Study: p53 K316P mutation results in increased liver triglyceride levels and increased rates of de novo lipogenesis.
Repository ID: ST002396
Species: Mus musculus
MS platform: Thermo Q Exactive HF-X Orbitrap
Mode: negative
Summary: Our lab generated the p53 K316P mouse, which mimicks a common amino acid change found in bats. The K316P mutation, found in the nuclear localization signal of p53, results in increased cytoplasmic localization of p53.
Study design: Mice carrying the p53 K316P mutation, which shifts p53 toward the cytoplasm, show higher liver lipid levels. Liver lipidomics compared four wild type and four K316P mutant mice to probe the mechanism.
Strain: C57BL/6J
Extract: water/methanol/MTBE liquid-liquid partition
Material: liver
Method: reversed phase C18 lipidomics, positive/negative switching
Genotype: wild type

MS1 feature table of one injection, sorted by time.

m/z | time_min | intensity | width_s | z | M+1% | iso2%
648.048 | 14.24 | 9.8e4 | 18 | - | - | -
799.671 | 14.24 | 9.7e4 | 7 | - | - | -
1035.884 | 14.27 | 6.2e5 | 7 | 1 | 69 | 24
927.949 | 14.27 | 2.5e5 | 7 | - | - | -
1163.893 | 14.27 | 2.1e5 | 5 | - | - | -
828.575 | 14.27 | 1.7e5 | 18 | - | - | -
294.982 | 14.27 | 1.4e5 | 10 | - | - | -
236.996 | 14.27 | 1.3e5 | 86 | - | - | -
549.017 | 14.27 | 1.1e5 | 12 | - | - | -
232.984 | 14.27 | 9.2e4 | 29 | - | - | -
954.852 | 14.29 | 4.6e5 | 5 | 1 | 58 | -
1442.012 | 14.29 | 2.9e5 | 11 | 1 | 63 | -
990.852 | 14.29 | 2.7e5 | 5 | - | - | -
373.011 | 14.29 | 1.5e5 | 99 | - | - | -
1265.982 | 14.29 | 1.3e5 | 20 | - | - | -
533.043 | 14.29 | 1.1e5 | 34 | - | - | -
272.996 | 14.29 | 1.1e5 | 40 | - | - | -
312.992 | 14.29 | 1.0e5 | 18 | - | - | -
1495.961 | 14.29 | 1.0e5 | 12 | - | - | -
407.013 | 14.29 | 9.5e4 | 11 | - | - | -
1051.078 | 14.29 | 9.4e4 | 11 | - | - | -
302.987 | 14.29 | 8.4e4 | 20 | - | - | -
1009.871 | 14.31 | 7.4e5 | 5 | 1 | 62 | -
1048.846 | 14.31 | 3.8e5 | 5 | - | - | -
902.820 | 14.31 | 2.6e5 | 7 | - | - | -
1415.998 | 14.31 | 2.5e5 | 10 | 1 | 84 | -
358.995 | 14.31 | 1.5e5 | 29 | - | - | -
1797.213 | 14.31 | 1.5e5 | 14 | - | - | -
511.001 | 14.31 | 1.1e5 | 34 | - | - | -
259.001 | 14.31 | 1.1e5 | 33 | - | - | -
1494.048 | 14.31 | 1.0e5 | 7 | - | - | -
446.990 | 14.31 | 9.8e4 | 14 | - | - | -
928.836 | 14.34 | 5.1e5 | 10 | 1 | 79 | -
1799.117 | 14.34 | 4.4e5 | 14 | 1 | 88 | -
316.984 | 14.34 | 1.5e5 | 99 | - | - | -
549.563 | 14.34 | 1.5e5 | 27 | - | - | -
291.007 | 14.34 | 1.1e5 | 56 | - | - | -
453.017 | 14.34 | 1.1e5 | 31 | - | - | -
342.982 | 14.34 | 9.7e4 | 14 | - | - | -
354.981 | 14.34 | 8.9e4 | 12 | - | - | -
403.020 | 14.34 | 8.6e4 | 27 | - | - | -
366.982 | 14.34 | 8.3e4 | 16 | - | - | -
619.021 | 14.34 | 8.2e4 | 21 | - | - | -
572.998 | 14.34 | 7.5e4 | 14 | - | - | -
388.986 | 14.34 | 6.5e4 | 7 | - | - | -
350.989 | 14.36 | 1.3e5 | 10 | - | - | -
861.619 | 14.36 | 1.2e5 | 29 | - | - | -
500.998 | 14.36 | 1.1e5 | 8 | - | - | -
630.043 | 14.36 | 1.1e5 | 8 | - | - | -
387.007 | 14.36 | 1.0e5 | 34 | - | - | -
436.986 | 14.36 | 1.0e5 | 53 | - | - | -
244.984 | 14.36 | 8.4e4 | 11 | - | - | -
724.989 | 14.38 | 2.8e5 | 10 | - | - | -
451.039 | 14.38 | 1.2e5 | 41 | - | - | -
495.008 | 14.38 | 1.1e5 | 45 | - | - | -
565.012 | 14.38 | 9.7e4 | 30 | - | - | -
400.986 | 14.38 | 8.8e4 | 12 | - | - | -
715.038 | 14.38 | 7.6e4 | 7 | - | - | -
701.495 | 14.40 | 1.2e6 | 8 | 2 | 75 | -
901.752 | 14.40 | 1.1e6 | 7 | 1 | 68 | -
927.767 | 14.40 | 6.9e5 | 7 | 1 | 53 | 25
1143.380 | 14.40 | 1.7e5 | 6 | - | - | -
683.046 | 14.40 | 1.3e5 | 23 | - | - | -
432.992 | 14.40 | 1.3e5 | 30 | - | - | -
862.542 | 14.40 | 1.3e5 | 25 | - | - | -
342.112 | 14.40 | 1.2e5 | 15 | - | - | -
515.033 | 14.40 | 1.1e5 | 30 | - | - | -
362.989 | 14.40 | 1.0e5 | 8 | - | - | -
338.988 | 14.40 | 9.7e4 | 11 | - | - | -
714.503 | 14.43 | 8.7e5 | 8 | 2 | 83 | -
1109.923 | 14.43 | 2.1e5 | 8 | - | - | -
235.926 | 14.43 | 1.8e5 | 71 | - | - | -
249.978 | 14.43 | 1.7e5 | 52 | - | - | -
953.782 | 14.43 | 1.6e5 | 7 | - | - | -
843.065 | 14.43 | 1.6e5 | 57 | - | - | -
741.523 | 14.43 | 1.3e5 | 7 | - | - | -
419.033 | 14.43 | 1.2e5 | 64 | - | - | -
427.002 | 14.43 | 1.1e5 | 10 | - | - | -
269.003 | 14.43 | 1.0e5 | 18 | - | - | -
339.007 | 14.43 | 1.0e5 | 54 | - | - | -
256.985 | 14.43 | 7.6e4 | 7 | - | - | -
505.051 | 14.43 | 6.9e4 | 10 | - | - | -
1431.016 | 14.45 | 1.3e6 | 15 | 1 | 57 | 16
1406.004 | 14.45 | 1.0e6 | 15 | 1 | 31 | -
1004.867 | 14.45 | 7.0e5 | 8 | 1 | 68 | -
242.176 | 14.45 | 5.7e5 | 12 | 1 | 12 | -
727.511 | 14.45 | 5.0e5 | 8 | 2 | 81 | -
863.503 | 14.45 | 3.1e5 | 14 | - | - | -
374.989 | 14.45 | 1.6e5 | 74 | - | - | -
851.564 | 14.45 | 1.2e5 | 31 | - | - | -
428.998 | 14.45 | 1.2e5 | 30 | - | - | -
218.988 | 14.45 | 1.1e5 | 27 | - | - | -
393.016 | 14.45 | 1.0e5 | 31 | - | - | -
357.017 | 14.45 | 7.1e4 | 8 | - | - | -
1083.908 | 14.47 | 5.0e5 | 5 | 1 | 96 | -
753.528 | 14.47 | 2.3e5 | 10 | 2 | 97 | -
278.987 | 14.47 | 1.3e5 | 103 | - | - | -
501.017 | 14.47 | 9.3e4 | 20 | - | - | -
279.234 | 14.47 | 6.9e4 | 8 | - | - | -
1508.060 | 14.50 | 9.5e5 | 10 | 1 | 96 | 49
1457.032 | 14.50 | 8.0e5 | 16 | 1 | 53 | -
1530.042 | 14.50 | 3.6e5 | 8 | 1 | 80 | -
1534.074 | 14.50 | 2.0e5 | 12 | 1 | 100 | -
1484.053 | 14.50 | 1.7e5 | 27 | - | - | -
517.011 | 14.50 | 1.5e5 | 57 | - | - | -
465.017 | 14.50 | 1.4e5 | 80 | - | - | -
346.994 | 14.50 | 1.3e5 | 56 | - | - | -
319.000 | 14.50 | 1.2e5 | 37 | - | - | -
387.026 | 14.50 | 1.2e5 | 95 | - | - | -
493.011 | 14.50 | 1.1e5 | 14 | - | - | -
496.100 | 14.50 | 1.1e5 | 14 | - | - | -
360.991 | 14.50 | 1.1e5 | 63 | - | - | -
240.990 | 14.50 | 9.9e4 | 38 | - | - | -
284.997 | 14.50 | 9.2e4 | 31 | - | - | -
329.004 | 14.50 | 9.0e4 | 16 | - | - | -
485.024 | 14.50 | 8.9e4 | 14 | - | - | -
463.020 | 14.50 | 8.8e4 | 12 | - | - | -
477.036 | 14.50 | 8.4e4 | 20 | - | - | -
369.015 | 14.50 | 8.0e4 | 10 | - | - | -
390.982 | 14.50 | 6.7e4 | 8 | - | - | -
413.004 | 14.52 | 1.6e5 | 57 | - | - | -
350.989 | 14.52 | 1.6e5 | 64 | - | - | -
563.578 | 14.52 | 1.4e5 | 26 | - | - | -
361.010 | 14.52 | 1.4e5 | 58 | - | - | -
377.086 | 14.52 | 1.3e5 | 10 | - | - | -
320.997 | 14.52 | 1.3e5 | 101 | - | - | -
276.991 | 14.52 | 1.1e5 | 44 | - | - | -
832.512 | 14.52 | 1.1e5 | 10 | - | - | -
316.948 | 14.52 | 1.1e5 | 38 | - | - | -
419.013 | 14.52 | 1.0e5 | 34 | - | - | -
450.983 | 14.52 | 8.4e4 | 16 | - | - | -
443.014 | 14.52 | 8.2e4 | 21 | - | - | -
879.050 | 14.52 | 7.8e4 | 14 | - | - | -
1472.966 | 14.54 | 2.9e5 | 14 | 1 | 129 | -
1499.991 | 14.54 | 1.7e5 | 18 | 1 | 67 | -
1418.012 | 14.54 | 1.6e5 | 12 | 1 | 105 | -
467.014 | 14.54 | 1.2e5 | 80 | - | - | -
469.010 | 14.54 | 1.1e5 | 37 | - | - | -
303.007 | 14.54 | 1.0e5 | 27 | - | - | -
502.996 | 14.54 | 1.0e5 | 26 | - | - | -
482.989 | 14.54 | 9.9e4 | 23 | - | - | -
469.285 | 14.54 | 9.5e4 | 11 | - | - | -
368.980 | 14.54 | 8.8e4 | 31 | - | - | -
852.576 | 14.54 | 8.7e4 | 8 | - | - | -
401.022 | 14.54 | 7.6e4 | 30 | - | - | -
381.016 | 14.54 | 7.6e4 | 29 | - | - | -
1063.918 | 14.56 | 6.9e5 | 5 | 1 | 61 | 30
863.532 | 14.56 | 4.6e5 | 14 | 1 | 41 | -
1696.222 | 14.56 | 3.4e5 | 26 | 1 | 90 | -
862.580 | 14.56 | 2.5e5 | 11 | - | - | -
1191.926 | 14.56 | 2.2e5 | 5 | - | - | -
313.009 | 14.56 | 1.3e5 | 16 | - | - | -
420.992 | 14.56 | 1.3e5 | 50 | - | - | -
454.995 | 14.56 | 1.2e5 | 53 | - | - | -
1229.832 | 14.56 | 1.0e5 | 10 | - | - | -
378.982 | 14.56 | 7.9e4 | 21 | - | - | -
1503.013 | 14.56 | 7.8e4 | 11 | - | - | -
930.852 | 14.59 | 1.1e6 | 8 | 1 | 75 | 28
1469.948 | 14.59 | 3.8e5 | 15 | - | - | -
1114.914 | 14.59 | 3.6e5 | 7 | 1 | 73 | -
920.822 | 14.59 | 2.4e5 | 7 | 1 | 66 | -
969.995 | 14.59 | 2.3e5 | 5 | 1 | 91 | -
218.740 | 14.59 | 2.3e5 | 23 | - | - | -
333.136 | 14.59 | 1.8e5 | 11 | - | - | -
248.996 | 14.59 | 1.5e5 | 109 | - | - | -
315.007 | 14.59 | 1.2e5 | 45 | - | - | -
334.995 | 14.59 | 1.1e5 | 43 | - | - | -
417.017 | 14.59 | 1.1e5 | 49 | - | - | -
398.231 | 14.59 | 1.1e5 | 28 | - | - | -
523.001 | 14.59 | 1.1e5 | 18 | - | - | -
499.002 | 14.59 | 9.7e4 | 46 | - | - | -
344.979 | 14.59 | 8.4e4 | 12 | - | - | -
330.982 | 14.59 | 6.7e4 | 16 | - | - | -
1087.894 | 14.61 | 4.6e5 | 5 | - | - | -
1165.911 | 14.61 | 4.3e5 | 5 | 1 | 81 | -
345.016 | 14.61 | 8.1e4 | 26 | - | - | -
904.836 | 14.63 | 1.2e6 | 5 | 1 | 63 | -
1228.831 | 14.63 | 1.3e5 | 41 | - | - | -
500.998 | 14.63 | 1.3e5 | 46 | - | - | -
382.995 | 14.63 | 1.3e5 | 68 | - | - | -
415.020 | 14.63 | 1.2e5 | 65 | - | - | -
255.233 | 14.63 | 1.2e5 | 37 | - | - | -
425.023 | 14.63 | 1.0e5 | 38 | - | - | -
541.031 | 14.63 | 1.0e5 | 8 | - | - | -
529.031 | 14.63 | 1.0e5 | 15 | - | - | -
717.751 | 14.63 | 1.0e5 | 12 | - | - | -
350.126 | 14.63 | 9.7e4 | 7 | - | - | -
535.002 | 14.63 | 9.4e4 | 18 | - | - | -
1566.963 | 14.63 | 8.8e4 | 14 | - | - | -
565.051 | 14.63 | 8.7e4 | 15 | - | - | -
956.866 | 14.65 | 4.7e5 | 11 | 1 | 88 | 33
1716.244 | 14.65 | 2.2e5 | 22 | - | - | -
331.001 | 14.65 | 1.5e5 | 55 | - | - | -
1216.831 | 14.65 | 1.4e5 | 90 | - | - | -
403.001 | 14.65 | 1.3e5 | 74 | - | - | -
283.265 | 14.65 | 1.2e5 | 8 | - | - | -
279.164 | 14.65 | 1.2e5 | 7 | - | - | -
1434.036 | 14.65 | 1.1e5 | 10 | - | - | -
1421.949 | 14.65 | 1.1e5 | 11 | - | - | -
477.017 | 14.65 | 1.1e5 | 41 | - | - | -
